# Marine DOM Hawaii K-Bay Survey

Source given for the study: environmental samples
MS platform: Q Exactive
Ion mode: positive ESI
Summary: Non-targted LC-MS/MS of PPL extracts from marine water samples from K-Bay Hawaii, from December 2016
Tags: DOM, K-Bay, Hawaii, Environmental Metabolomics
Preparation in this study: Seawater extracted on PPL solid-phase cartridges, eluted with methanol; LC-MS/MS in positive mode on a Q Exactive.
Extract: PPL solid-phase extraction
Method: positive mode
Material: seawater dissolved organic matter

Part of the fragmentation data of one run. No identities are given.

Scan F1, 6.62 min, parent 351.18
[351.179 (100) | 335.185 (19) | 335.149 (39) | 334.170 (21) | 333.170 (37) | 317.175 (25) | 317.138 (38) | 305.174 (26) | 289.180 (17) | 289.143 (39) | 287.164 (33) | 287.128 (17) | 273.148 (20) | 271.192 (28) | 271.134 (24) | 269.153 (19) | 245.153 (21) | 243.139 (19) | 231.138 (18) | 217.122 (23) | 201.129 (19) | 187.112 (22) | 185.133 (21) | 173.096 (17) | 171.117 (20) | 159.117 (23) | 159.081 (17) | 151.076 (17) | 149.097 (17) | 133.102 (17) | 119.086 (23) | 111.044 (18) | 109.065 (19) | 107.085 (18) | 93.070 (17) | 83.050 (20)]

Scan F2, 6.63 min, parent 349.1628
[349.163 (100) | 333.169 (19) | 332.188 (11) | 331.190 (16) | 331.154 (31) | 315.158 (11) | 313.143 (18) | 303.158 (14) | 287.163 (14) | 285.184 (10) | 285.148 (28) | 271.133 (10) | 269.154 (12) | 257.155 (14) | 243.136 (16) | 229.122 (13) | 215.107 (11) | 211.148 (11) | 197.133 (12) | 187.111 (16) | 185.132 (12) | 183.117 (12) | 173.096 (11) | 171.117 (12) | 161.096 (11) | 159.117 (13) | 157.101 (16) | 147.080 (12) | 145.101 (10) | 133.101 (12) | 123.081 (10) | 119.085 (10) | 107.086 (12) | 105.070 (11) | 95.086 (12) | 81.070 (10)]

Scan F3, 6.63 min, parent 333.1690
[333.168 (100) | 316.157 (15) | 315.158 (35) | 297.148 (14) | 288.163 (11) | 287.164 (23) | 271.133 (11) | 269.153 (21) | 255.137 (13) | 241.122 (11) | 227.143 (14) | 227.107 (10) | 203.107 (14) | 199.111 (11) | 185.133 (12) | 185.096 (10) | 183.117 (11) | 173.096 (12) | 171.117 (13) | 163.075 (10) | 161.096 (13) | 159.117 (14) | 159.081 (12) | 157.101 (15) | 147.117 (10) | 145.101 (12) | 133.101 (12) | 131.085 (13) | 125.060 (10) | 121.101 (13) | 119.086 (17) | 113.060 (10) | 107.086 (15) | 95.086 (13) | 93.070 (14) | 81.070 (14)]

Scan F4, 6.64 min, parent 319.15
[319.153 (100) | 302.143 (11) | 301.180 (14) | 301.143 (19) | 283.169 (9) | 273.149 (18) | 259.133 (8) | 255.137 (17) | 245.154 (8) | 241.123 (9) | 231.138 (8) | 227.144 (11) | 213.128 (9) | 203.107 (8) | 199.149 (8) | 199.112 (12) | 199.075 (8) | 189.091 (9) | 185.132 (11) | 185.096 (9) | 171.117 (15) | 161.097 (8) | 159.117 (9) | 159.081 (13) | 157.101 (14) | 145.101 (11) | 143.086 (11) | 133.101 (10) | 123.080 (9) | 121.065 (9) | 119.086 (10) | 107.086 (9) | 105.070 (10) | 95.086 (9) | 91.054 (8) | 83.049 (9)]

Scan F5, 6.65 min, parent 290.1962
[273.184 (42) | 273.148 (89) | 273.112 (62) | 245.155 (100) | 245.116 (69) | 231.138 (92) | 227.143 (60) | 217.123 (45) | 213.128 (48) | 203.143 (42) | 199.148 (47) | 199.111 (42) | 189.127 (42) | 189.090 (56) | 185.132 (69) | 185.097 (63) | 173.132 (43) | 171.117 (56) | 163.075 (48) | 161.096 (43) | 159.117 (52) | 157.101 (64) | 145.101 (56) | 143.086 (56) | 135.080 (52) | 133.101 (47) | 131.086 (42) | 123.080 (47) | 121.101 (46) | 119.085 (78) | 109.065 (45) | 107.086 (67) | 105.070 (45) | 97.028 (54) | 93.070 (44) | 81.070 (43)]

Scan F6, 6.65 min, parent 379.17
[379.174 (100) | 363.180 (43) | 363.142 (16) | 362.161 (18) | 361.164 (34) | 345.169 (42) | 343.154 (21) | 333.169 (16) | 327.159 (18) | 317.176 (23) | 317.138 (17) | 316.160 (17) | 315.158 (25) | 303.158 (16) | 301.142 (16) | 299.162 (18) | 297.148 (16) | 273.148 (15) | 271.169 (16) | 269.154 (18) | 255.138 (22) | 241.121 (18) | 201.091 (15) | 189.091 (16) | 175.112 (16) | 171.117 (15) | 165.091 (15) | 161.096 (16) | 159.081 (17) | 157.102 (20) | 135.081 (18) | 123.080 (15) | 109.101 (17) | 107.086 (20) | 105.070 (16) | 83.049 (16)]

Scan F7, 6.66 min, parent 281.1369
[281.136 (100) | 265.144 (37) | 263.163 (23) | 263.127 (38) | 247.132 (23) | 245.153 (20) | 235.133 (22) | 222.115 (18) | 221.116 (26) | 219.138 (25) | 217.122 (29) | 203.107 (38) | 189.127 (20) | 189.092 (21) | 187.112 (19) | 175.112 (34) | 163.075 (18) | 161.096 (22) | 159.117 (31) | 157.102 (20) | 149.096 (23) | 147.117 (21) | 145.101 (23) | 137.096 (19) | 135.081 (22) | 133.101 (28) | 131.086 (21) | 123.081 (20) | 121.101 (19) | 119.086 (31) | 109.101 (17) | 109.065 (28) | 107.085 (31) | 105.070 (19) | 95.086 (23) | 93.070 (20)]

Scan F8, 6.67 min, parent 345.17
[345.169 (100) | 328.155 (11) | 327.159 (15) | 314.139 (11) | 305.136 (12) | 299.164 (11) | 286.145 (10) | 271.169 (5) | 209.133 (8) | 197.132 (7) | 189.091 (5) | 183.117 (8) | 177.091 (5) | 173.096 (9) | 170.118 (14) | 161.096 (8) | 157.101 (11) | 147.081 (10) | 145.101 (9) | 137.096 (8) | 135.080 (12) | 125.060 (10) | 123.081 (9) | 121.101 (9) | 121.065 (9) | 119.086 (15) | 109.102 (9) | 109.064 (8) | 107.086 (15) | 105.070 (13) | 99.044 (11) | 95.086 (8) | 95.049 (9) | 93.070 (5) | 83.049 (10) | 81.070 (8)]

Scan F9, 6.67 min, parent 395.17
[395.165 (100) | 379.175 (70) | 377.158 (24) | 361.164 (69) | 347.148 (25) | 343.153 (29) | 333.170 (50) | 331.154 (28) | 319.153 (24) | 317.139 (23) | 315.158 (41) | 301.142 (26) | 287.163 (27) | 285.147 (29) | 269.153 (27) | 257.118 (23) | 255.138 (25) | 243.138 (23) | 229.123 (26) | 215.107 (25) | 189.091 (23) | 177.091 (28) | 173.096 (27) | 171.117 (26) | 157.101 (28) | 149.096 (23) | 145.101 (26) | 135.080 (25) | 123.080 (25) | 119.085 (27) | 109.065 (23) | 107.085 (32) | 105.070 (25) | 101.060 (37) | 95.086 (26) | 95.049 (23)]

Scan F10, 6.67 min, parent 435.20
[419.169 (88) | 417.191 (81) | 401.199 (67) | 401.159 (100) | 400.180 (79) | 373.202 (72) | 357.170 (70) | 339.159 (64) | 325.180 (65) | 269.153 (70) | 229.122 (69) | 209.133 (66) | 199.112 (67) | 197.132 (70) | 183.117 (66) | 175.111 (65) | 173.096 (82) | 171.117 (84) | 159.117 (75) | 145.101 (88) | 135.080 (94) | 133.101 (86) | 131.085 (63) | 125.059 (71) | 123.080 (63) | 121.102 (65) | 121.065 (69) | 119.086 (81) | 109.101 (85) | 109.065 (72) | 107.085 (65) | 105.070 (68) | 95.049 (74) | 93.070 (76) | 83.050 (63) | 81.070 (67)]

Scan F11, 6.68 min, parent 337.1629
[337.163 (100) | 321.169 (42) | 321.133 (16) | 319.153 (30) | 315.117 (28) | 303.158 (35) | 301.143 (19) | 291.158 (17) | 275.164 (18) | 273.149 (29) | 259.133 (13) | 257.153 (13) | 245.154 (17) | 231.138 (16) | 229.123 (13) | 217.122 (18) | 213.128 (18) | 203.105 (16) | 199.111 (18) | 189.091 (13) | 177.091 (13) | 173.132 (15) | 173.096 (15) | 171.117 (20) | 161.096 (14) | 159.117 (20) | 157.101 (17) | 145.101 (18) | 135.080 (13) | 133.101 (14) | 119.085 (23) | 107.086 (19) | 105.070 (13) | 95.086 (14) | 93.070 (17) | 81.070 (14)]

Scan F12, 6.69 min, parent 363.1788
[363.179 (100) | 347.187 (11) | 347.149 (27) | 346.169 (18) | 345.170 (32) | 345.132 (12) | 329.138 (13) | 327.158 (14) | 317.175 (19) | 317.138 (14) | 303.160 (13) | 301.143 (14) | 299.163 (23) | 285.148 (15) | 281.154 (11) | 267.137 (11) | 257.117 (13) | 243.138 (11) | 239.142 (12) | 229.122 (12) | 225.127 (12) | 211.112 (12) | 199.112 (16) | 197.096 (12) | 183.117 (13) | 171.117 (13) | 159.117 (11) | 157.101 (17) | 149.024 (11) | 145.101 (14) | 133.101 (12) | 119.086 (15) | 109.065 (11) | 105.070 (12) | 95.086 (13) | 93.070 (14)]

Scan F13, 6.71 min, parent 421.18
[421.185 (100) | 405.191 (16) | 404.213 (13) | 403.172 (22) | 387.182 (28) | 369.170 (13) | 359.186 (13) | 357.170 (16) | 345.172 (15) | 343.154 (15) | 341.174 (14) | 311.164 (13) | 295.169 (14) | 281.153 (13) | 241.123 (13) | 229.122 (14) | 203.107 (13) | 199.112 (13) | 187.112 (14) | 185.096 (14) | 169.101 (13) | 165.091 (15) | 163.076 (13) | 159.081 (14) | 157.101 (13) | 145.102 (15) | 135.080 (15) | 133.101 (13) | 123.080 (14) | 121.101 (13) | 119.086 (24) | 107.085 (15) | 105.070 (14) | 95.086 (13) | 93.070 (14) | 81.070 (13)]

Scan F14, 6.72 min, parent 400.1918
[383.186 (55) | 365.157 (100) | 359.184 (49) | 359.147 (70) | 351.145 (63) | 347.149 (93) | 337.166 (55) | 323.151 (54) | 319.155 (86) | 273.148 (55) | 259.133 (64) | 245.117 (57) | 217.122 (52) | 199.111 (58) | 187.111 (52) | 185.133 (53) | 175.075 (51) | 170.118 (49) | 169.102 (51) | 163.075 (52) | 159.117 (53) | 157.101 (69) | 147.081 (49) | 145.101 (51) | 141.054 (49) | 131.086 (51) | 121.065 (56) | 119.085 (63) | 113.060 (52) | 109.065 (61) | 107.086 (60) | 97.065 (60) | 95.049 (51) | 93.070 (54) | 83.049 (55) | 81.070 (85)]

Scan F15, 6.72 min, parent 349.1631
[349.163 (100) | 333.170 (22) | 333.133 (13) | 332.153 (15) | 331.191 (16) | 331.154 (29) | 315.159 (17) | 313.180 (11) | 313.144 (16) | 305.174 (12) | 303.158 (19) | 287.164 (16) | 285.148 (25) | 271.133 (16) | 257.152 (16) | 243.139 (19) | 239.143 (14) | 225.127 (12) | 215.107 (12) | 211.148 (12) | 197.133 (13) | 173.096 (12) | 171.117 (21) | 161.096 (13) | 159.117 (16) | 157.101 (15) | 149.096 (11) | 145.101 (14) | 135.080 (13) | 133.101 (13) | 131.086 (12) | 123.081 (12) | 119.086 (16) | 109.065 (13) | 107.086 (15) | 105.070 (14)]

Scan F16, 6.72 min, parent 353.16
[353.158 (100) | 337.163 (70) | 336.152 (24) | 319.153 (74) | 291.158 (58) | 289.143 (32) | 277.143 (32) | 275.127 (23) | 273.149 (48) | 259.133 (22) | 245.153 (28) | 243.137 (27) | 231.139 (30) | 230.141 (39) | 229.124 (26) | 217.123 (22) | 215.107 (26) | 175.112 (24) | 173.096 (32) | 161.096 (24) | 159.116 (25) | 145.101 (24) | 143.070 (38) | 133.101 (27) | 121.101 (23) | 119.086 (26) | 111.044 (29) | 107.085 (30) | 105.070 (23) | 101.060 (35) | 99.044 (67) | 97.065 (32) | 95.086 (27) | 95.049 (24) | 87.044 (35) | 81.070 (22)]

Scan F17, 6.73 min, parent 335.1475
[335.147 (100) | 319.154 (20) | 318.174 (11) | 317.174 (25) | 317.138 (20) | 301.143 (16) | 299.163 (16) | 289.178 (13) | 289.143 (19) | 271.168 (21) | 271.136 (17) | 259.132 (11) | 257.154 (17) | 255.138 (12) | 243.138 (19) | 229.123 (14) | 215.107 (12) | 187.111 (12) | 185.133 (12) | 183.117 (11) | 173.132 (14) | 171.117 (17) | 161.096 (11) | 159.117 (13) | 157.101 (14) | 145.101 (16) | 135.080 (11) | 133.101 (11) | 131.085 (11) | 123.080 (11) | 121.101 (13) | 119.086 (16) | 109.065 (16) | 107.086 (12) | 105.070 (12) | 95.085 (11)]

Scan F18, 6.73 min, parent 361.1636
[361.163 (100) | 345.169 (13) | 344.188 (6) | 343.193 (8) | 343.154 (15) | 325.144 (6) | 321.130 (8) | 315.159 (12) | 299.163 (10) | 297.148 (11) | 287.164 (6) | 283.132 (8) | 269.153 (9) | 269.082 (9) | 255.137 (7) | 241.122 (6) | 229.122 (6) | 227.106 (8) | 211.148 (7) | 211.112 (7) | 197.132 (7) | 195.117 (7) | 185.096 (7) | 183.117 (6) | 173.096 (6) | 171.117 (7) | 169.102 (7) | 157.102 (8) | 145.101 (8) | 143.086 (6) | 137.060 (7) | 133.101 (7) | 121.101 (6) | 119.086 (9) | 107.085 (9) | 95.049 (7)]

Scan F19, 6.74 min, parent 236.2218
[219.138 (6) | 219.103 (3) | 201.128 (2) | 196.118 (13) | 195.115 (100) | 191.143 (3) | 191.107 (4) | 179.107 (4) | 177.128 (4) | 177.091 (4) | 177.055 (3) | 173.133 (4) | 163.112 (2) | 163.076 (2) | 162.092 (2) | 159.117 (5) | 159.081 (3) | 153.068 (3) | 153.055 (2) | 149.096 (3) | 145.101 (2) | 139.052 (6) | 137.096 (2) | 135.117 (2) | 135.081 (3) | 133.101 (4) | 131.085 (3) | 125.036 (5) | 121.101 (4) | 119.086 (3) | 110.073 (11) | 109.065 (4) | 107.086 (3) | 105.070 (3) | 95.085 (3) | 95.049 (5)]

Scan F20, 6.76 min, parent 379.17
[379.173 (100) | 363.180 (48) | 361.164 (32) | 345.170 (48) | 343.153 (28) | 333.169 (26) | 327.159 (22) | 317.174 (29) | 317.137 (18) | 315.159 (30) | 303.158 (18) | 299.164 (35) | 285.147 (18) | 271.169 (25) | 269.153 (19) | 257.154 (17) | 255.138 (22) | 241.123 (18) | 231.138 (19) | 217.123 (19) | 213.127 (17) | 191.106 (18) | 173.096 (19) | 171.117 (18) | 161.096 (20) | 157.101 (20) | 149.096 (18) | 145.101 (21) | 133.101 (18) | 131.085 (17) | 121.101 (17) | 119.086 (21) | 105.070 (20) | 95.049 (18) | 83.049 (18) | 81.070 (20)]

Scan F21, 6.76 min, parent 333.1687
[333.168 (100) | 316.158 (15) | 315.158 (37) | 315.122 (10) | 297.148 (13) | 287.164 (19) | 270.206 (9) | 269.153 (14) | 255.138 (15) | 241.159 (11) | 227.144 (16) | 215.107 (10) | 213.127 (12) | 205.084 (10) | 199.112 (9) | 189.090 (12) | 185.133 (11) | 185.096 (9) | 183.117 (15) | 173.133 (10) | 171.117 (9) | 169.102 (10) | 161.096 (14) | 159.117 (13) | 157.101 (12) | 135.080 (11) | 133.101 (10) | 131.085 (9) | 123.080 (10) | 121.101 (11) | 119.086 (12) | 109.101 (14) | 109.065 (10) | 107.086 (13) | 95.049 (11) | 81.070 (9)]

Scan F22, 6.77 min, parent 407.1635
[407.167 (100) | 391.178 (15) | 389.197 (10) | 389.158 (8) | 373.163 (12) | 371.148 (9) | 361.165 (9) | 345.169 (14) | 343.191 (8) | 327.159 (13) | 299.165 (8) | 283.170 (8) | 281.153 (8) | 269.153 (8) | 261.111 (8) | 229.123 (9) | 211.112 (8) | 201.127 (8) | 199.112 (8) | 197.132 (9) | 197.096 (8) | 173.096 (10) | 171.117 (10) | 163.076 (8) | 161.096 (9) | 145.101 (9) | 133.101 (9) | 123.080 (9) | 121.065 (8) | 119.086 (13) | 109.065 (12) | 107.086 (9) | 95.085 (9) | 95.049 (8) | 93.070 (8) | 81.070 (8)]

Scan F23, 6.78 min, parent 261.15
[261.148 (6) | 245.138 (27) | 244.206 (2) | 243.138 (1) | 221.076 (1) | 215.107 (1) | 205.086 (1) | 201.128 (2) | 201.090 (1) | 187.097 (100) | 173.096 (1) | 173.059 (2) | 169.086 (3) | 165.034 (2) | 157.101 (1) | 147.065 (4) | 147.023 (1) | 145.101 (1) | 141.091 (1) | 131.049 (1) | 129.055 (13) | 123.080 (1) | 111.044 (28) | 105.070 (1) | 101.060 (15) | 95.086 (2) | 93.070 (1) | 90.977 (2) | 83.049 (4) | 81.070 (1)]

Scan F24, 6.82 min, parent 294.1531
[277.142 (1) | 204.095 (2) | 203.091 (17) | 185.044 (1) | 158.053 (10) | 157.050 (100) | 157.015 (2) | 139.003 (2) | 133.050 (10) | 129.018 (6) | 121.101 (2) | 115.039 (2) | 107.086 (1) | 105.018 (4)]

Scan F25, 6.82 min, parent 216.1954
[216.196 (11) | 198.185 (21) | 182.162 (8) | 181.159 (50) | 171.118 (8) | 170.118 (22) | 164.151 (13) | 163.148 (100) | 157.101 (5) | 143.086 (5) | 139.112 (7) | 139.075 (8) | 135.117 (9) | 128.107 (21) | 125.096 (17) | 123.117 (10) | 121.101 (29) | 114.091 (6) | 111.081 (16) | 109.101 (13) | 107.086 (37) | 100.076 (8) | 99.080 (5) | 97.101 (39) | 97.065 (20) | 95.086 (27) | 93.070 (18) | 86.097 (19) | 86.060 (6) | 85.101 (5) | 85.065 (8) | 84.089 (5) | 83.086 (56) | 83.049 (5) | 81.070 (31) | 79.055 (9)]

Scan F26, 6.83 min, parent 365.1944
[365.195 (100) | 349.164 (50) | 347.187 (31) | 347.147 (28) | 343.112 (40) | 331.191 (18) | 331.154 (47) | 329.174 (28) | 319.153 (21) | 313.142 (22) | 303.158 (52) | 301.179 (23) | 301.143 (19) | 287.164 (22) | 285.149 (26) | 259.133 (23) | 257.155 (29) | 243.138 (21) | 241.122 (22) | 231.138 (19) | 231.102 (19) | 229.122 (21) | 227.106 (19) | 217.122 (21) | 213.127 (22) | 171.117 (29) | 159.117 (23) | 159.080 (19) | 157.101 (24) | 145.101 (22) | 121.101 (19) | 119.086 (25) | 109.065 (21) | 105.070 (21) | 95.085 (19) | 93.070 (19)]

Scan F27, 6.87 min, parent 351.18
[351.179 (100) | 335.186 (24) | 335.148 (33) | 334.169 (18) | 333.170 (32) | 317.174 (22) | 317.138 (28) | 315.158 (21) | 305.174 (16) | 289.179 (16) | 289.143 (33) | 287.164 (28) | 273.148 (21) | 271.169 (17) | 245.155 (21) | 243.139 (22) | 213.128 (16) | 199.148 (19) | 187.111 (15) | 175.112 (15) | 173.132 (15) | 171.117 (17) | 159.117 (21) | 157.101 (17) | 145.101 (15) | 135.080 (15) | 133.101 (17) | 131.085 (15) | 119.086 (19) | 109.101 (16) | 109.065 (18) | 107.086 (16) | 105.070 (16) | 95.085 (14) | 95.049 (18) | 87.044 (17)]

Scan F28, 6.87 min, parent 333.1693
[333.168 (100) | 316.160 (16) | 315.196 (10) | 315.159 (30) | 297.148 (15) | 287.164 (24) | 269.153 (23) | 269.082 (9) | 255.138 (13) | 241.159 (15) | 241.122 (10) | 227.143 (12) | 227.106 (9) | 213.127 (9) | 203.107 (10) | 187.112 (9) | 185.133 (14) | 173.133 (9) | 171.117 (16) | 169.101 (11) | 163.075 (10) | 159.117 (13) | 159.081 (11) | 157.101 (18) | 145.101 (16) | 143.086 (13) | 135.080 (14) | 133.101 (13) | 131.086 (10) | 123.080 (11) | 121.101 (12) | 119.086 (11) | 111.044 (11) | 105.070 (10) | 95.049 (13) | 85.065 (10)]

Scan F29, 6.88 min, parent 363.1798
[363.179 (100) | 347.186 (15) | 347.149 (21) | 346.168 (14) | 345.172 (24) | 329.174 (12) | 329.137 (12) | 327.159 (13) | 319.154 (11) | 317.175 (17) | 303.158 (10) | 301.179 (11) | 301.143 (11) | 299.164 (23) | 285.148 (17) | 281.154 (12) | 271.169 (14) | 257.153 (10) | 255.138 (10) | 241.123 (10) | 239.143 (11) | 229.122 (11) | 227.143 (12) | 227.106 (11) | 197.132 (10) | 173.096 (10) | 171.117 (11) | 161.096 (13) | 157.101 (15) | 149.096 (10) | 145.101 (13) | 121.101 (12) | 119.086 (17) | 107.085 (10) | 93.070 (10) | 85.065 (10)]

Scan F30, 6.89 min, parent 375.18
[375.178 (100) | 359.150 (7) | 358.168 (4) | 357.171 (14) | 357.132 (7) | 335.145 (8) | 329.175 (8) | 315.158 (6) | 311.163 (9) | 283.169 (7) | 251.143 (4) | 209.133 (7) | 197.096 (4) | 189.091 (6) | 187.112 (4) | 183.117 (7) | 175.111 (4) | 165.091 (4) | 161.096 (9) | 161.060 (6) | 159.117 (4) | 159.081 (4) | 157.101 (7) | 145.101 (7) | 135.081 (4) | 133.101 (8) | 123.080 (7) | 121.101 (4) | 119.085 (7) | 111.044 (4) | 109.101 (9) | 109.065 (7) | 107.085 (9) | 97.065 (7) | 95.086 (7) | 81.070 (4)]

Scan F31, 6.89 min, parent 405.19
[405.189 (100) | 389.158 (11) | 387.180 (20) | 371.150 (11) | 369.169 (9) | 359.185 (10) | 359.146 (8) | 341.175 (9) | 281.153 (9) | 213.127 (8) | 203.106 (9) | 193.085 (7) | 177.091 (9) | 173.096 (8) | 171.116 (11) | 161.096 (12) | 159.117 (10) | 157.101 (15) | 145.101 (11) | 135.081 (10) | 133.101 (8) | 123.080 (10) | 121.101 (13) | 121.065 (9) | 119.085 (15) | 111.044 (9) | 109.065 (10) | 107.086 (13) | 105.070 (11) | 97.065 (12) | 95.085 (12) | 95.049 (10) | 93.070 (10) | 87.044 (9) | 83.049 (12) | 81.070 (10)]

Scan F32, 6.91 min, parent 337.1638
[337.162 (100) | 321.169 (38) | 320.156 (20) | 319.154 (35) | 315.117 (25) | 303.158 (34) | 301.143 (19) | 291.159 (17) | 275.164 (21) | 275.127 (16) | 273.148 (27) | 259.133 (28) | 257.153 (21) | 245.153 (18) | 231.138 (25) | 227.144 (15) | 227.107 (15) | 217.122 (17) | 185.132 (18) | 175.112 (16) | 173.096 (15) | 171.117 (24) | 161.096 (19) | 159.116 (21) | 157.101 (18) | 145.101 (22) | 135.080 (17) | 133.101 (21) | 131.085 (15) | 119.085 (23) | 109.065 (16) | 107.086 (17) | 105.070 (15) | 95.085 (16) | 95.049 (19) | 93.070 (17)]

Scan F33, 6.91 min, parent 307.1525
[307.152 (100) | 289.179 (18) | 289.143 (27) | 271.133 (13) | 265.189 (23) | 261.148 (42) | 247.133 (18) | 243.139 (21) | 240.196 (32) | 238.180 (15) | 229.123 (19) | 215.143 (14) | 201.127 (22) | 187.112 (15) | 183.117 (13) | 173.132 (17) | 173.096 (16) | 171.117 (15) | 170.118 (15) | 161.096 (18) | 159.117 (18) | 157.101 (22) | 151.075 (25) | 147.117 (13) | 147.080 (16) | 145.101 (18) | 135.080 (14) | 133.102 (18) | 121.101 (16) | 119.086 (19) | 116.071 (14) | 109.101 (19) | 107.086 (14) | 104.071 (17) | 93.070 (15) | 87.044 (14)]

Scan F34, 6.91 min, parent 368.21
[368.211 (93) | 351.181 (64) | 351.144 (30) | 333.169 (100) | 315.159 (47) | 305.175 (63) | 305.139 (41) | 291.160 (31) | 291.123 (29) | 287.164 (67) | 273.149 (43) | 259.170 (30) | 245.117 (31) | 241.123 (27) | 231.102 (28) | 229.123 (31) | 205.122 (28) | 189.091 (28) | 175.112 (28) | 171.117 (33) | 161.096 (32) | 159.080 (28) | 149.097 (29) | 145.101 (29) | 135.081 (36) | 133.101 (36) | 131.086 (38) | 123.081 (30) | 119.086 (45) | 109.101 (28) | 109.065 (34) | 107.085 (37) | 105.070 (36) | 101.060 (96) | 87.044 (30) | 83.049 (34)]

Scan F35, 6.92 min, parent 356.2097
[339.182 (49) | 321.170 (100) | 321.132 (50) | 315.155 (47) | 303.160 (63) | 293.176 (56) | 279.159 (51) | 279.123 (44) | 275.164 (81) | 269.082 (62) | 247.097 (47) | 233.117 (50) | 219.100 (47) | 189.127 (45) | 173.096 (55) | 163.075 (42) | 161.096 (44) | 159.117 (48) | 157.101 (54) | 145.101 (62) | 135.080 (42) | 133.101 (50) | 121.101 (50) | 121.065 (41) | 119.086 (57) | 109.101 (45) | 109.065 (51) | 107.086 (50) | 105.070 (62) | 95.086 (51) | 95.049 (47) | 93.070 (48) | 90.977 (53) | 87.044 (47) | 83.049 (52) | 81.070 (59)]

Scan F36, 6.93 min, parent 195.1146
[195.115 (42) | 177.127 (1) | 177.104 (1) | 164.042 (14) | 163.039 (100) | 153.068 (2) | 139.052 (6) | 137.096 (1) | 137.036 (2) | 136.047 (1) | 135.117 (2) | 135.081 (2) | 135.044 (2) | 133.028 (3) | 125.036 (6) | 121.101 (1) | 121.041 (1) | 107.086 (2) | 95.049 (1) | 93.070 (1)]

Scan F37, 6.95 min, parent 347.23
[347.230 (100) | 331.154 (2) | 330.174 (2) | 329.174 (5) | 329.138 (2) | 302.179 (2) | 301.178 (2) | 301.143 (3) | 287.163 (2) | 283.169 (2) | 271.154 (2) | 243.138 (2) | 241.122 (2) | 227.143 (2) | 227.106 (2) | 213.127 (2) | 211.112 (2) | 197.133 (2) | 185.133 (2) | 173.096 (2) | 171.117 (2) | 169.101 (2) | 161.096 (2) | 157.101 (2) | 151.075 (2) | 145.101 (2) | 135.080 (2) | 133.101 (2) | 121.101 (2) | 119.085 (2) | 109.065 (2) | 107.086 (2) | 93.070 (2) | 87.044 (2) | 83.049 (2) | 81.070 (2)]

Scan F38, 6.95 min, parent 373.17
[356.152 (30) | 355.153 (100) | 339.181 (30) | 337.113 (32) | 333.168 (53) | 333.130 (82) | 327.160 (66) | 325.129 (62) | 309.184 (30) | 213.146 (69) | 191.107 (30) | 185.096 (31) | 175.112 (53) | 175.075 (30) | 173.097 (57) | 161.096 (58) | 159.080 (53) | 157.101 (66) | 151.076 (30) | 147.081 (30) | 145.102 (33) | 139.075 (34) | 135.080 (34) | 133.101 (30) | 121.101 (62) | 121.065 (57) | 119.086 (63) | 109.101 (66) | 109.065 (52) | 107.086 (52) | 105.070 (54) | 97.065 (30) | 95.085 (32) | 93.070 (53) | 83.049 (31) | 81.070 (79)]

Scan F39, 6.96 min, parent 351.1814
[351.179 (100) | 335.149 (43) | 334.172 (21) | 333.170 (39) | 319.084 (18) | 317.175 (30) | 317.138 (34) | 315.159 (28) | 289.143 (19) | 287.164 (33) | 271.169 (25) | 259.169 (18) | 245.153 (23) | 243.139 (20) | 229.123 (21) | 227.143 (19) | 213.127 (25) | 203.107 (24) | 201.127 (18) | 185.133 (24) | 173.133 (20) | 173.096 (19) | 171.117 (24) | 159.117 (28) | 157.101 (23) | 145.101 (25) | 133.101 (20) | 123.080 (19) | 121.101 (18) | 119.086 (25) | 109.065 (19) | 107.086 (24) | 101.060 (45) | 95.086 (22) | 93.070 (18) | 83.049 (18)]

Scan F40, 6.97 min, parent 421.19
[405.191 (80) | 405.147 (51) | 403.213 (82) | 389.159 (66) | 387.182 (85) | 377.279 (83) | 359.185 (85) | 357.170 (91) | 345.169 (80) | 341.175 (60) | 327.158 (59) | 311.164 (62) | 301.144 (63) | 269.153 (87) | 243.137 (71) | 189.090 (63) | 185.096 (76) | 171.117 (83) | 170.118 (78) | 161.096 (72) | 157.101 (65) | 149.096 (66) | 145.101 (73) | 135.081 (39) | 133.101 (65) | 123.081 (63) | 121.101 (72) | 119.086 (69) | 109.101 (73) | 107.086 (100) | 97.065 (60) | 95.086 (79) | 95.049 (81) | 93.070 (90) | 83.049 (73) | 81.070 (69)]
